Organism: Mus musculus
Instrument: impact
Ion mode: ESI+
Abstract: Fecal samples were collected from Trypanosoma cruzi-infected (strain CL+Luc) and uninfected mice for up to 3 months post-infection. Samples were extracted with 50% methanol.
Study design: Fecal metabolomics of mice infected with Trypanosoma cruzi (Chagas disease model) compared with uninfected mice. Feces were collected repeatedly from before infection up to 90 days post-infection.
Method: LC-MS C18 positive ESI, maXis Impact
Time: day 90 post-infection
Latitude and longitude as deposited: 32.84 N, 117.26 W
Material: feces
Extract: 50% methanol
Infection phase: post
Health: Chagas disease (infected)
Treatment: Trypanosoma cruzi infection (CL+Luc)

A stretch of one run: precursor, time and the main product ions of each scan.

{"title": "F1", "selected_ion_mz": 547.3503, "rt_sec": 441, "peaks": [[117.0972, 2], [175.1389, 2], [184.0763, 2], [375.2037, 2], [433.2439, 3], [505.3253, 2], [511.3383, 3], [518.3491, 3], [523.3293, 2], [547.3482, 100]]}

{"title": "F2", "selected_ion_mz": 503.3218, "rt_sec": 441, "peaks": [[131.0760, 6], [201.1004, 4], [467.3131, 37], [467.8139, 27], [468.3098, 8], [500.3849, 6], [501.3227, 4], [501.3484, 5], [501.3869, 4], [503.3217, 100]]}

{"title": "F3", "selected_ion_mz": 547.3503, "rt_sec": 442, "peaks": [[117.0963, 2], [175.1390, 2], [375.2038, 2], [433.2454, 3], [487.2842, 2], [491.2831, 2], [505.3268, 2], [511.3431, 2], [523.3311, 2], [547.3488, 100]]}

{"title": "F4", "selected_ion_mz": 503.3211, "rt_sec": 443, "peaks": [[131.0793, 4], [165.0967, 4], [467.3105, 39], [467.8131, 29], [468.3124, 6], [468.8099, 3], [500.3568, 3], [500.3850, 5], [501.3596, 24], [503.3227, 100]]}

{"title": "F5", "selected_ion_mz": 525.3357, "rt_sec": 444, "peaks": [[104.1115, 6], [117.0967, 2], [184.0777, 37], [185.0796, 2], [341.3054, 2], [496.3329, 5], [496.8337, 2], [497.3407, 2], [506.3607, 2], [525.3348, 100]]}

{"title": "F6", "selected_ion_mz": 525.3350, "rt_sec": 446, "peaks": [[104.1128, 7], [117.0603, 2], [184.0765, 19], [389.2187, 3], [447.2567, 2], [496.3341, 5], [496.8334, 3], [497.3409, 2], [505.3052, 2], [525.3341, 100]]}

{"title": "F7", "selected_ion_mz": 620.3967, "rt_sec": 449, "peaks": [[117.0953, 4], [131.0741, 7], [175.1364, 3], [321.2434, 5], [584.3845, 10], [584.8873, 7], [585.3929, 3], [617.4097, 2], [618.4119, 2], [620.3954, 100]]}

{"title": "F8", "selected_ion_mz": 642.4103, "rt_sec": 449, "peaks": [[117.0964, 5], [131.0743, 4], [165.0937, 2], [175.1370, 3], [343.2238, 2], [469.3702, 3], [606.3979, 6], [606.9034, 5], [607.4012, 2], [642.4079, 100]]}

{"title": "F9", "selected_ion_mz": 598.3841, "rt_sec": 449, "peaks": [[117.0964, 3], [131.0754, 6], [175.1387, 3], [299.2651, 1], [562.3724, 10], [562.8727, 6], [563.3754, 3], [569.3790, 1], [569.8766, 1], [598.3812, 100]]}

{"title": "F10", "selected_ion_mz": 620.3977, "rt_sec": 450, "peaks": [[103.0453, 2], [117.0967, 3], [131.0759, 5], [175.1384, 3], [584.3861, 8], [584.8862, 3], [585.3906, 2], [591.3932, 2], [617.3981, 2], [620.3957, 100]]}

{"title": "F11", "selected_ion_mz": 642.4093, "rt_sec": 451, "peaks": [[117.0970, 5], [131.0750, 2], [165.0978, 2], [175.1385, 5], [233.1790, 2], [469.3680, 2], [606.3923, 3], [606.8986, 2], [613.9056, 2], [642.4081, 100]]}

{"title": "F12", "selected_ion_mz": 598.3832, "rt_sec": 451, "peaks": [[117.0970, 3], [131.0758, 2], [175.1385, 2], [233.1812, 1], [361.1906, 2], [562.3700, 5], [562.8762, 2], [569.3837, 2], [569.8790, 1], [598.3826, 100]]}

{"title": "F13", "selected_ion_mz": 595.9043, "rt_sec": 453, "peaks": [[103.0442, 41], [117.0971, 100], [175.1385, 93], [361.1903, 52], [419.2257, 49], [562.3719, 42], [562.8777, 37], [569.3774, 66], [569.8826, 45], [593.3477, 40]]}

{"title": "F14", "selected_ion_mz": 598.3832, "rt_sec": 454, "peaks": [[103.0436, 1], [117.0964, 2], [175.1373, 2], [361.1890, 2], [419.2277, 2], [477.2675, 1], [569.3787, 2], [569.8823, 2], [593.3519, 1], [598.3835, 100]]}

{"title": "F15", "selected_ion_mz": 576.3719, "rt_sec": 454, "peaks": [[117.0970, 2], [175.1371, 2], [276.0685, 2], [375.1988, 1], [389.2520, 1], [540.3590, 1], [547.3632, 2], [547.8680, 2], [549.3301, 1], [576.3696, 100]]}

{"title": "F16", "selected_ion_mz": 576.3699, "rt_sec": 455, "peaks": [[117.0958, 3], [175.1375, 2], [276.0676, 2], [375.2021, 2], [433.2403, 2], [491.2889, 2], [547.3684, 3], [547.8695, 2], [549.3284, 2], [576.3691, 100]]}

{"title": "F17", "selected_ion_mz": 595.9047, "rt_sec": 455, "peaks": [[103.0441, 77], [117.0966, 92], [175.1360, 81], [361.1847, 63], [419.2294, 69], [535.3107, 95], [562.3733, 71], [569.3805, 100], [569.8738, 59], [593.3475, 58]]}

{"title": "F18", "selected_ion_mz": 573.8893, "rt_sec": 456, "peaks": [[117.0955, 79], [175.1372, 54], [313.1987, 44], [389.2544, 48], [433.2478, 60], [540.8630, 61], [547.3677, 100], [547.8699, 63], [571.3978, 50], [572.3384, 55]]}

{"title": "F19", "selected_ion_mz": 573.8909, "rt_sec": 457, "peaks": [[103.0446, 53], [117.0961, 100], [161.0852, 39], [175.1381, 48], [276.0650, 41], [313.2016, 47], [433.2431, 52], [491.2893, 71], [547.3694, 57], [571.4007, 64]]}

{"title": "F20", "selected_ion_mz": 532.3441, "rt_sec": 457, "peaks": [[131.0728, 12], [175.1364, 6], [288.1657, 4], [447.2888, 5], [496.3319, 48], [496.8345, 38], [497.3465, 10], [529.3070, 5], [529.3520, 4], [532.3444, 100]]}

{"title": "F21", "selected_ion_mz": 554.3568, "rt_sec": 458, "peaks": [[117.0965, 3], [131.0744, 2], [175.1385, 2], [389.2205, 2], [447.2545, 1], [518.3541, 1], [525.3559, 5], [525.8553, 3], [526.3546, 2], [554.3557, 100]]}

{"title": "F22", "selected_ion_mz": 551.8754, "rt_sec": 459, "peaks": [[117.0597, 30], [117.0939, 67], [175.1368, 52], [184.0768, 30], [331.1782, 26], [389.2214, 67], [448.2627, 29], [525.3496, 86], [525.8524, 100], [526.3521, 26]]}

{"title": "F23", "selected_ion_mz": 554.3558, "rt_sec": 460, "peaks": [[117.0952, 2], [331.1984, 1], [389.2132, 2], [389.2501, 1], [447.2591, 3], [505.3039, 1], [525.3568, 5], [525.8499, 3], [526.3570, 1], [554.3549, 100]]}

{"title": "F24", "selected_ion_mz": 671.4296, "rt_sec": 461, "peaks": [[81.0386, 2], [103.0822, 2], [117.0969, 4], [131.0751, 6], [175.1358, 3], [635.4172, 6], [635.9160, 4], [636.4221, 3], [642.4210, 2], [671.4288, 100]]}

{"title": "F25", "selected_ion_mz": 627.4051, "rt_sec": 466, "peaks": [[103.0446, 2], [117.0959, 3], [175.1366, 3], [233.1800, 2], [361.1844, 2], [419.2252, 2], [477.2686, 1], [593.3516, 2], [598.4005, 3], [627.4034, 100]]}

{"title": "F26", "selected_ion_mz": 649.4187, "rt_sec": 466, "peaks": [[117.0956, 5], [157.1078, 2], [175.1373, 2], [233.1802, 2], [335.2592, 2], [463.2508, 2], [579.3352, 2], [620.9130, 2], [637.3762, 2], [649.4175, 100]]}

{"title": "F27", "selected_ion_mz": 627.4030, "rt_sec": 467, "peaks": [[103.0442, 2], [117.0964, 3], [175.1381, 2], [361.1880, 2], [419.2264, 2], [477.2658, 2], [535.3094, 1], [593.3525, 2], [598.3996, 2], [627.4043, 100]]}

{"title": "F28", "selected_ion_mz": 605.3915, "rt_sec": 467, "peaks": [[103.0437, 2], [117.0966, 3], [165.0968, 2], [175.1381, 3], [433.2419, 2], [491.2847, 2], [549.3195, 1], [576.3942, 2], [576.8890, 2], [605.3901, 100]]}

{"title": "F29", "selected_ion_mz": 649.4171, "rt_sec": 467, "peaks": [[103.0432, 2], [117.0966, 5], [131.0766, 2], [175.1357, 2], [335.2589, 49], [336.2636, 11], [405.2081, 3], [620.4133, 3], [647.4257, 3], [649.4155, 100]]}

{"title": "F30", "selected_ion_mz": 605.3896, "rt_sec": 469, "peaks": [[117.0967, 4], [165.0957, 2], [175.1380, 2], [375.2002, 1], [433.2426, 2], [491.2804, 1], [549.3268, 1], [576.3883, 3], [576.8884, 2], [605.3900, 100]]}

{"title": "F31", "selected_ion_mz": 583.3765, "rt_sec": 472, "peaks": [[117.0579, 1], [117.0962, 2], [175.1393, 2], [389.2162, 1], [447.2573, 1], [554.3750, 3], [554.8759, 3], [555.3782, 1], [563.3389, 2], [583.3774, 100]]}

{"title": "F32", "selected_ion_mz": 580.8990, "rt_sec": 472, "peaks": [[117.0958, 57], [175.1359, 65], [389.2195, 31], [389.2547, 30], [447.2635, 46], [447.2969, 28], [554.3771, 100], [554.8757, 70], [563.3384, 29], [577.3881, 41]]}

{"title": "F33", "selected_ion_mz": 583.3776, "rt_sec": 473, "peaks": [[117.0596, 2], [117.0954, 3], [175.1385, 2], [389.2170, 2], [447.2592, 2], [505.2975, 2], [554.3801, 5], [554.8725, 4], [555.3771, 1], [583.3777, 100]]}

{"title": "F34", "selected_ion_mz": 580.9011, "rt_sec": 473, "peaks": [[117.0582, 37], [117.0959, 54], [131.0746, 28], [175.1379, 46], [331.1771, 41], [447.2566, 67], [505.3051, 41], [554.3729, 100], [554.8747, 49], [577.3892, 31]]}

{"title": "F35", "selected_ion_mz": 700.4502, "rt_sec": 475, "peaks": [[117.0963, 6], [131.0746, 2], [175.1382, 4], [233.1798, 2], [313.2031, 2], [391.1969, 2], [623.3584, 2], [671.4506, 2], [681.4045, 2], [700.4504, 100]]}

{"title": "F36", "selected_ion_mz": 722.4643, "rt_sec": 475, "peaks": [[117.0963, 5], [157.1069, 2], [157.1269, 3], [175.1373, 4], [233.1782, 3], [389.2483, 2], [551.3032, 2], [667.3923, 2], [693.4579, 2], [722.4624, 100]]}

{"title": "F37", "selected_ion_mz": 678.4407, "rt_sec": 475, "peaks": [[103.0440, 2], [117.0958, 4], [131.0756, 2], [175.1369, 5], [233.1810, 2], [389.2563, 2], [405.2135, 2], [637.3867, 2], [676.4203, 6], [678.4382, 100]]}

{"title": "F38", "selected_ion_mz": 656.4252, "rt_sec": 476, "peaks": [[103.0439, 2], [117.0967, 5], [131.0763, 2], [157.1282, 2], [175.1383, 3], [233.1782, 2], [419.2324, 2], [620.4178, 2], [627.4200, 2], [656.4247, 100]]}

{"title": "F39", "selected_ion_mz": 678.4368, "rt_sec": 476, "peaks": [[103.0452, 2], [117.0953, 4], [157.1097, 2], [175.1365, 4], [405.2119, 2], [521.2888, 2], [637.3784, 2], [649.4307, 2], [676.4262, 2], [678.4373, 100]]}

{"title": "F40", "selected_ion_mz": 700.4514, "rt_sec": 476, "peaks": [[117.0952, 5], [157.1080, 2], [175.1383, 3], [233.1785, 2], [389.2557, 2], [391.1963, 2], [449.2354, 2], [623.3681, 2], [681.4019, 2], [700.4501, 100]]}

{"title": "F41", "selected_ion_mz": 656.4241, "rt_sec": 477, "peaks": [[117.0963, 4], [157.1084, 2], [175.1364, 2], [233.1785, 2], [313.2026, 2], [477.2676, 2], [535.3122, 1], [627.4218, 2], [651.3923, 2], [656.4235, 100]]}

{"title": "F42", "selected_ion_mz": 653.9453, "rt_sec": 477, "peaks": [[99.0858, 29], [117.0955, 100], [157.1072, 29], [175.1380, 80], [233.1784, 39], [313.2021, 31], [361.1867, 27], [477.2693, 31], [535.3135, 27], [627.9269, 31]]}

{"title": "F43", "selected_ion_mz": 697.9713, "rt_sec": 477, "peaks": [[117.0971, 91], [131.0729, 33], [175.1366, 100], [233.1774, 37], [389.2491, 33], [391.1950, 45], [507.2798, 32], [565.3248, 32], [694.4653, 96], [694.9612, 35]]}

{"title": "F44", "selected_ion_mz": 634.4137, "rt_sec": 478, "peaks": [[108.0917, 2], [117.0968, 4], [157.1258, 2], [175.1386, 3], [233.1785, 3], [375.2041, 2], [433.2419, 2], [605.4094, 3], [605.9141, 2], [634.4107, 100]]}

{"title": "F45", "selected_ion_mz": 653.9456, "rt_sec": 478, "peaks": [[117.0966, 100], [157.1093, 32], [175.1366, 74], [186.1278, 36], [313.2010, 32], [361.1863, 42], [419.2234, 31], [593.3558, 42], [627.4211, 51], [651.3929, 38]]}

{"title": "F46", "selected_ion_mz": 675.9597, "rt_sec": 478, "peaks": [[87.0498, 41], [103.0417, 37], [117.0959, 100], [157.1105, 40], [157.1251, 36], [175.1377, 82], [233.1793, 61], [521.2928, 36], [649.4325, 39], [672.4512, 72]]}

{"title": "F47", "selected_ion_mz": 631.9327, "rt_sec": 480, "peaks": [[103.0447, 46], [117.0965, 100], [175.1362, 97], [233.1794, 39], [375.2022, 59], [433.2469, 41], [491.2901, 42], [605.4095, 38], [605.9146, 34], [607.3654, 34]]}

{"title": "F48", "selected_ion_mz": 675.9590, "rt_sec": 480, "peaks": [[103.0442, 35], [117.0969, 51], [157.1265, 27], [175.1362, 55], [233.1778, 31], [405.2134, 30], [521.2942, 44], [579.3314, 32], [672.4526, 100], [672.9473, 29]]}

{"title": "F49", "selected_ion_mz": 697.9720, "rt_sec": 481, "peaks": [[117.0963, 63], [131.0749, 41], [157.1081, 24], [175.1345, 43], [333.1562, 30], [681.4081, 26], [694.4635, 100], [694.9694, 23], [695.4640, 28], [696.4238, 22]]}

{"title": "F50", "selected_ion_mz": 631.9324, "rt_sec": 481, "peaks": [[103.0439, 53], [117.0960, 100], [175.1369, 67], [375.2008, 32], [433.2450, 55], [549.3265, 35], [605.4076, 49], [605.9133, 40], [607.3729, 32], [629.4330, 35]]}

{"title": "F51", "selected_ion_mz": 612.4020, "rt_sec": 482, "peaks": [[87.0485, 3], [117.0984, 4], [131.0743, 2], [175.1375, 3], [184.0781, 2], [233.1752, 2], [389.2567, 3], [583.3975, 3], [583.8972, 2], [612.3973, 100]]}

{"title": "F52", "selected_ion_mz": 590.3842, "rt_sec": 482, "peaks": [[117.0961, 7], [131.0757, 5], [403.2304, 5], [411.3611, 7], [532.6883, 6], [554.3751, 35], [554.8760, 16], [555.3784, 11], [587.3883, 5], [590.3839, 100]]}

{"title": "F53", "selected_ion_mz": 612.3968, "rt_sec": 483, "peaks": [[117.0967, 5], [175.1371, 2], [233.1789, 2], [389.2197, 1], [389.2454, 2], [447.2579, 2], [447.2968, 1], [583.3909, 5], [583.8985, 3], [612.3968, 100]]}

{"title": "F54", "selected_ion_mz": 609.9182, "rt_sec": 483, "peaks": [[117.0965, 94], [175.1366, 45], [233.1779, 53], [313.2025, 40], [389.2511, 43], [505.2986, 43], [563.3401, 37], [583.3941, 100], [583.8967, 75], [607.0541, 46]]}

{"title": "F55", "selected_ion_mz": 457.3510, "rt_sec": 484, "peaks": [[162.0263, 3], [165.0951, 18], [173.1384, 4], [205.1275, 4], [457.3505, 100]]}

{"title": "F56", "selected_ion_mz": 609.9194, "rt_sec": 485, "peaks": [[115.0788, 35], [117.0600, 69], [117.0954, 64], [175.1363, 63], [331.2131, 39], [389.2183, 48], [447.2600, 73], [505.3008, 44], [563.3422, 41], [583.3925, 100]]}

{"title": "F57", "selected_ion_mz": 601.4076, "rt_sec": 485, "peaks": [[117.0593, 10], [117.0962, 10], [175.1369, 7], [319.1951, 20], [325.2119, 13], [337.2072, 100], [338.2115, 13], [355.2166, 8], [447.2603, 9], [599.4297, 15]]}

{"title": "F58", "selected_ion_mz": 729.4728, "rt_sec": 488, "peaks": [[117.0958, 6], [157.1086, 3], [157.1274, 3], [175.1360, 4], [233.1791, 3], [313.2025, 3], [389.2533, 3], [391.1973, 2], [623.3622, 2], [729.4711, 100]]}

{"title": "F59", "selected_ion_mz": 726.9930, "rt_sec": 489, "peaks": [[103.0444, 35], [117.0952, 100], [157.1099, 33], [157.1268, 31], [175.1380, 64], [233.1787, 28], [333.1527, 32], [449.2341, 29], [681.4096, 34], [723.4867, 65]]}

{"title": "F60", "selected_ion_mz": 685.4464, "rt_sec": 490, "peaks": [[103.0447, 2], [117.0966, 5], [175.1374, 4], [233.1795, 2], [361.1870, 2], [389.2557, 2], [419.2292, 2], [593.3560, 2], [651.3848, 3], [685.4456, 100]]}

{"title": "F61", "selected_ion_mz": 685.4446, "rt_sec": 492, "peaks": [[117.0967, 5], [175.1371, 4], [233.1781, 2], [361.1841, 3], [419.2284, 3], [447.2956, 2], [477.2712, 3], [535.3108, 3], [593.3508, 3], [685.4455, 100]]}

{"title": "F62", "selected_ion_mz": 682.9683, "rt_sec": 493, "peaks": [[115.0793, 36], [117.0960, 71], [175.1374, 69], [233.1769, 43], [331.2149, 36], [419.2262, 38], [447.2937, 38], [679.4573, 100], [679.9584, 46], [680.4702, 33]]}

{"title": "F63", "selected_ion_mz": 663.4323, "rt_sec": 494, "peaks": [[87.0499, 2], [99.0865, 2], [117.0959, 6], [175.1363, 2], [233.1788, 3], [389.2537, 3], [491.2852, 2], [549.3229, 3], [661.4651, 2], [663.4319, 100]]}

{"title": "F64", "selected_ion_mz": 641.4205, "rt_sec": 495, "peaks": [[117.0971, 2], [233.1785, 2], [313.2010, 2], [389.2183, 3], [389.2495, 2], [447.2631, 2], [581.3870, 2], [612.4122, 4], [612.9233, 3], [641.4196, 100]]}

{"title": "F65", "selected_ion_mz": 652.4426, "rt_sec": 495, "peaks": [[117.0954, 68], [175.1374, 38], [337.2740, 100], [338.2747, 27], [375.2020, 26], [607.3730, 28], [649.4092, 38], [649.9246, 28], [650.0761, 31], [650.4124, 50]]}

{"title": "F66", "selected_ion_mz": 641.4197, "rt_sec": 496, "peaks": [[117.0953, 4], [175.1371, 3], [389.2220, 3], [447.2571, 3], [505.3054, 2], [563.3519, 2], [612.4168, 4], [612.9190, 4], [621.3872, 2], [641.4200, 100]]}

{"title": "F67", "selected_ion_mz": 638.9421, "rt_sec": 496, "peaks": [[117.0579, 47], [117.0966, 96], [175.1387, 83], [233.1808, 50], [389.2525, 59], [505.2982, 48], [563.3413, 55], [612.4174, 100], [612.9184, 64], [621.3895, 54]]}

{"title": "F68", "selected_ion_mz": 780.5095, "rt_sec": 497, "peaks": [[117.0958, 10], [175.1367, 6], [180.0933, 3], [186.1288, 5], [233.1784, 3], [389.2576, 3], [447.2941, 3], [551.3032, 3], [667.3928, 3], [780.5067, 100]]}

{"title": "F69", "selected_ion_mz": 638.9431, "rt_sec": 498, "peaks": [[117.0598, 50], [117.0958, 100], [175.1374, 70], [389.2167, 50], [389.2565, 50], [505.2942, 56], [563.3422, 55], [581.2451, 81], [612.4122, 78], [635.4211, 62]]}

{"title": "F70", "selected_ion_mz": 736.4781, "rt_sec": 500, "peaks": [[117.0965, 6], [157.1112, 3], [175.1357, 5], [186.1286, 3], [233.1785, 3], [313.1984, 3], [335.2571, 3], [505.3362, 3], [695.4208, 4], [736.4790, 100]]}

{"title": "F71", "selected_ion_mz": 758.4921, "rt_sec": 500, "peaks": [[117.0952, 5], [157.1096, 4], [175.1377, 6], [186.1292, 3], [389.2560, 3], [447.2980, 3], [565.3212, 3], [681.4072, 3], [739.4437, 3], [758.4926, 100]]}

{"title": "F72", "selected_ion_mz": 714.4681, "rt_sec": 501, "peaks": [[103.0442, 3], [117.0961, 7], [157.1088, 2], [175.1371, 5], [186.1277, 2], [389.2519, 3], [477.2690, 3], [651.3935, 3], [709.4410, 2], [714.4681, 100]]}

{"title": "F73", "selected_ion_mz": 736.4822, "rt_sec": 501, "peaks": [[103.0448, 3], [117.0960, 7], [175.1389, 5], [186.1295, 3], [233.1768, 3], [447.2954, 2], [521.3003, 2], [579.3350, 2], [637.3747, 2], [736.4799, 100]]}

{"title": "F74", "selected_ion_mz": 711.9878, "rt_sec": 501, "peaks": [[99.0861, 41], [117.0957, 92], [175.1368, 100], [186.1292, 36], [233.1786, 54], [389.2550, 35], [447.2969, 35], [477.2688, 44], [535.3090, 33], [709.4352, 46]]}

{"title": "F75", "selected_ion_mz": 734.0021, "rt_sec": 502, "peaks": [[103.0437, 25], [117.0963, 100], [157.1256, 29], [175.1377, 57], [233.1796, 45], [306.2857, 33], [389.2549, 35], [447.2969, 43], [579.3346, 35], [730.4968, 51]]}

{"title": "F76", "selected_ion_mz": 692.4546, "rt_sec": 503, "peaks": [[103.0447, 2], [117.0967, 5], [175.1376, 3], [186.1295, 2], [375.2015, 2], [389.2511, 3], [491.2842, 3], [607.3682, 2], [665.4106, 2], [692.4545, 100]]}

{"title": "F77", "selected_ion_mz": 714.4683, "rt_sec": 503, "peaks": [[117.0969, 6], [157.1062, 3], [175.1376, 5], [389.2531, 2], [447.2927, 2], [477.2672, 2], [535.3152, 2], [593.3560, 2], [709.4325, 2], [714.4677, 100]]}

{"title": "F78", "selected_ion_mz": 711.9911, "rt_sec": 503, "peaks": [[117.0961, 100], [175.1365, 76], [389.2528, 38], [447.2931, 45], [477.2680, 38], [535.3098, 38], [593.3531, 40], [708.4781, 50], [708.7924, 44], [709.4511, 60]]}

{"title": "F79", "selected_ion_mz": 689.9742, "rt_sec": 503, "peaks": [[103.0450, 29], [117.0963, 100], [175.1384, 65], [186.1275, 36], [233.1796, 32], [375.2022, 34], [389.2543, 34], [433.2422, 35], [607.3701, 32], [665.4122, 39]]}

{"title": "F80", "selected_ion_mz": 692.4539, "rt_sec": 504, "peaks": [[117.0960, 5], [157.1076, 2], [175.1383, 3], [375.2013, 3], [389.2551, 3], [491.2844, 3], [549.3255, 4], [607.3749, 3], [665.4099, 2], [692.4529, 100]]}

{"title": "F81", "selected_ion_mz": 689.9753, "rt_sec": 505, "peaks": [[103.0454, 55], [115.0801, 49], [117.0962, 100], [157.1081, 47], [175.1369, 72], [233.1790, 45], [375.2009, 55], [447.2906, 53], [491.2885, 44], [665.4079, 52]]}

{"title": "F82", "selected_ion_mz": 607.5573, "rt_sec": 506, "peaks": [[109.1060, 14], [149.1367, 18], [163.1530, 15], [203.1833, 18], [257.2289, 14], [259.2456, 14], [285.2610, 17], [369.3552, 100], [370.3563, 41], [606.0531, 16]]}

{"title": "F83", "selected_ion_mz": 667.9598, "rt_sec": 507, "peaks": [[117.0962, 100], [175.1371, 82], [233.1783, 55], [389.2543, 53], [447.2585, 65], [505.3006, 62], [621.3920, 56], [641.4335, 70], [664.7589, 54], [665.1014, 50]]}

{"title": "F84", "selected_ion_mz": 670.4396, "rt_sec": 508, "peaks": [[117.0952, 4], [175.1373, 4], [233.1797, 2], [389.2507, 2], [447.2639, 3], [505.2981, 3], [621.3809, 2], [641.4387, 3], [641.9396, 3], [670.4389, 100]]}

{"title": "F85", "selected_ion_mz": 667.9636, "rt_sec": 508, "peaks": [[117.0958, 62], [175.1373, 84], [233.1795, 42], [389.2560, 45], [563.3429, 50], [641.4391, 68], [641.9459, 43], [664.7633, 91], [665.0974, 100], [665.4323, 57]]}

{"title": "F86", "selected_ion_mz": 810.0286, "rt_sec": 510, "peaks": [[103.0443, 4], [117.0958, 10], [157.1091, 4], [175.1370, 7], [186.1297, 4], [233.1789, 4], [369.3516, 8], [389.2547, 6], [667.3906, 5], [810.0281, 100]]}

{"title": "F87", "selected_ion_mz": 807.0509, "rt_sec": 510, "peaks": [[99.0856, 26], [117.0956, 73], [157.1263, 31], [175.1375, 69], [186.1275, 37], [233.1792, 39], [369.3561, 44], [493.2630, 27], [803.5408, 100], [804.0383, 43]]}

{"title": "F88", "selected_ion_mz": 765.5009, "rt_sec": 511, "peaks": [[99.0860, 3], [117.0958, 6], [175.1372, 6], [233.1797, 3], [389.2536, 4], [447.2921, 4], [463.2521, 3], [695.4211, 3], [753.4587, 3], [765.4997, 100]]}

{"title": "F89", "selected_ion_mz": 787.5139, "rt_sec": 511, "peaks": [[117.0959, 8], [157.1267, 4], [175.1365, 6], [186.1288, 5], [233.1777, 4], [389.2538, 4], [565.3217, 4], [681.4055, 3], [739.4510, 4], [787.5125, 100]]}

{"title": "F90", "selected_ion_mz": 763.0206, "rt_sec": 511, "peaks": [[103.0433, 36], [108.0921, 33], [117.0963, 87], [157.1269, 48], [175.1368, 100], [186.1285, 46], [233.1775, 37], [389.2528, 48], [447.2953, 40], [695.4174, 45]]}

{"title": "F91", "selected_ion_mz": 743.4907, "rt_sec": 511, "peaks": [[117.0959, 4], [157.1082, 3], [175.1367, 5], [186.1285, 4], [389.2533, 3], [447.2912, 3], [477.2686, 3], [651.3901, 3], [709.4352, 3], [743.4878, 100]]}

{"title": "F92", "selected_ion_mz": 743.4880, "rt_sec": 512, "peaks": [[117.0959, 6], [175.1379, 4], [233.1805, 3], [361.1877, 3], [389.2520, 4], [447.2978, 3], [535.3077, 3], [651.3926, 3], [709.4412, 3], [743.4868, 100]]}

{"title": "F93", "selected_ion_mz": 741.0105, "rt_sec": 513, "peaks": [[103.0446, 48], [117.0965, 100], [157.1262, 46], [175.1379, 99], [186.1290, 47], [233.1786, 59], [389.2498, 41], [447.2967, 41], [535.3112, 42], [593.3532, 51]]}

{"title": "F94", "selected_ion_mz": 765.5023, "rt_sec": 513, "peaks": [[117.0959, 9], [157.1075, 3], [175.1374, 7], [186.1283, 3], [233.1786, 4], [447.2950, 4], [637.3779, 3], [695.4192, 4], [753.4608, 4], [765.4996, 100]]}

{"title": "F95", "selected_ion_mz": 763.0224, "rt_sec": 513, "peaks": [[99.0849, 45], [117.0950, 100], [157.1252, 52], [175.1371, 85], [186.1283, 41], [233.1801, 46], [695.4221, 45], [753.4626, 42], [759.5142, 98], [760.0098, 43]]}

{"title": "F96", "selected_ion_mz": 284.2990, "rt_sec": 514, "peaks": [[74.0660, 3], [83.0900, 3], [88.0822, 11], [102.0985, 4], [116.1056, 3], [144.1438, 3], [186.1892, 3], [284.2986, 100]]}

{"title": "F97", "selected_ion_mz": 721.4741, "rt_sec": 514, "peaks": [[117.0956, 6], [157.1072, 3], [175.1370, 4], [186.1292, 2], [389.2541, 3], [491.2861, 2], [549.3259, 3], [607.3701, 3], [665.4122, 3], [721.4743, 100]]}

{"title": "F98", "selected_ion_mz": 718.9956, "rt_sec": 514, "peaks": [[103.0456, 25], [117.0963, 100], [157.1075, 29], [157.1267, 31], [175.1375, 52], [233.1772, 41], [389.2528, 33], [491.2820, 26], [505.3341, 27], [607.3688, 37]]}

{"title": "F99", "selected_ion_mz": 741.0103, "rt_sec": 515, "peaks": [[99.0856, 29], [117.0963, 100], [157.1255, 24], [175.1371, 49], [186.1276, 23], [233.1774, 45], [389.2521, 36], [447.2945, 40], [477.2710, 24], [737.4969, 40]]}

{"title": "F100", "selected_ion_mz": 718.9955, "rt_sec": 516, "peaks": [[103.0445, 27], [117.0963, 100], [157.1252, 30], [175.1365, 62], [186.1277, 30], [233.1773, 27], [433.2433, 39], [447.2988, 33], [607.3689, 28], [665.4072, 28]]}
